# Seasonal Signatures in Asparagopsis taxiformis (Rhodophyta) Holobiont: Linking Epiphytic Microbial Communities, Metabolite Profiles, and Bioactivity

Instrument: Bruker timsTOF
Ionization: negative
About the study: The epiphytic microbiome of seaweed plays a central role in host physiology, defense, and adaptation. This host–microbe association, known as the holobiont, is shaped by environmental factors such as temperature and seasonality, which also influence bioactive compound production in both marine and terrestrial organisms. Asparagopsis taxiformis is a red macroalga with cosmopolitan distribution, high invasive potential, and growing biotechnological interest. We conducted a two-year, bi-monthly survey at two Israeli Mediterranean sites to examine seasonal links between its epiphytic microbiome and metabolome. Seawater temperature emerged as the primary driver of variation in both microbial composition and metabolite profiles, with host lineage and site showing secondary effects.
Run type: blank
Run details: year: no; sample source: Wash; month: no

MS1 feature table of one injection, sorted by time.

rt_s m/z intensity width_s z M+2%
14 255.2334 1.5e3 13 - -
14 204.9709 1.3e3 12 - -
18 116.9506 1.3e3 12 - -
21 350.8709 1.3e3 7 - -
24 174.9926 1.5e3 10 - -
24 262.9077 1.3e3 10 - -
31 140.9784 1.5e3 18 - -
31 436.8419 1.5e3 6 - -
36 308.8844 1.3e3 10 - -
39 388.8360 1.3e3 8 - -
42 140.9783 1.4e3 16 - -
42 174.9926 1.1e3 12 - -
43 264.9264 1.4e3 15 - -
45 361.8672 1.1e3 10 - -
47 270.9435 1.4e3 4 - -
62 262.9077 1.5e3 24 - -
66 388.8360 1.4e3 25 - -
66 204.9132 1.3e3 15 - -
68 174.9927 1.4e3 14 - -
70 204.9712 1.2e3 9 - -
74 116.9507 1.4e3 25 - -
79 174.9927 1.5e3 6 - -
81 235.9057 1.4e3 9 - -
81 162.9602 1.4e3 16 - -
82 246.9305 1.2e3 9 - -
90 116.9508 1.4e3 19 - -
92 262.9077 1.4e3 17 - -
98 308.8843 1.3e3 13 - -
99 162.9604 1.2e3 14 - -
104 140.9784 1.3e3 6 - -
113 262.9080 1.5e3 45 - -
113 204.9138 1.3e3 14 - -
113 255.2332 1.3e3 28 - -
116 308.8846 1.3e3 11 - -
120 204.9134 1.1e3 17 - -
132 310.8779 1.2e3 12 - -
139 246.9299 1.2e3 6 - -
140 174.9927 1.5e3 21 - -
144 500.8157 1.3e3 10 - -
145 116.9507 1.3e3 6 - -
147 308.8844 1.4e3 14 - -
148 246.9306 1.1e3 7 - -
156 346.8472 1.4e3 35 - -
157 162.9603 1.2e3 12 - -
160 308.8843 1.3e3 11 - -
171 255.2336 1.5e3 25 - -
172 246.9306 1.2e3 19 - -
175 204.9709 1.3e3 9 - -
175 140.9776 1.1e3 6 - -
176 174.9926 1.5e3 39 - -
186 204.9136 1.3e3 19 - -
191 142.9965 1.3e3 9 - -
192 116.9507 1.4e3 11 - -
199 452.8125 1.3e3 6 - -
205 304.9189 1.2e3 14 - -
208 322.8639 1.2e3 12 - -
209 452.8131 1.2e3 22 - -
210 414.8494 1.3e3 23 - -
216 370.8905 1.4e3 20 - -
218 142.9966 1.3e3 9 - -
221 447.8329 1.1e3 6 - -
223 255.2331 1.2e3 7 - -
227 346.8486 1.3e3 9 - -
236 410.8261 1.4e3 51 - -
236 370.8893 1.2e3 7 - -
238 467.8314 1.4e3 19 - -
240 414.8488 1.5e3 17 - -
245 606.7798 1.2e3 13 - -
254 246.9428 1.2e3 14 - -
256 367.8832 1.5e3 30 - -
258 416.9004 1.5e3 23 - -
258 264.9260 1.5e3 11 - -
262 302.0536 1.3e3 10 - -
262 464.9102 1.2e3 10 - -
265 443.1419 1.1e3 6 - -
277 606.7802 1.5e3 11 - -
281 410.8260 1.3e3 16 - -
282 450.8215 1.3e3 12 - -
282 134.9732 1.1e3 5 - -
283 564.7953 1.2e3 8 - -
284 355.8736 1.2e3 11 - -
288 246.9308 1.4e3 17 - -
288 375.8703 1.4e3 16 - -
288 824.7252 1.3e3 16 - -
289 556.8010 1.4e3 14 - -
292 540.8156 1.4e3 26 - -
293 628.7711 1.4e3 23 - -
316 311.1182 1.3e3 12 - -
316 116.9727 1.1e3 10 - -
317 172.8433 1.2e3 9 - -
317 285.2437 1.2e3 4 - -
318 341.2523 1.1e3 13 - -
325 114.9341 1.3e3 8 - -
325 357.2473 1.3e3 17 - -
330 575.2041 1.3e3 26 - -
336 156.9550 1.5e3 23 - -
347 487.2034 1.4e3 21 - -
351 114.9341 1.4e3 16 - -
351 808.5320 1.1e3 27 - -
357 236.1056 1.4e3 52 - -
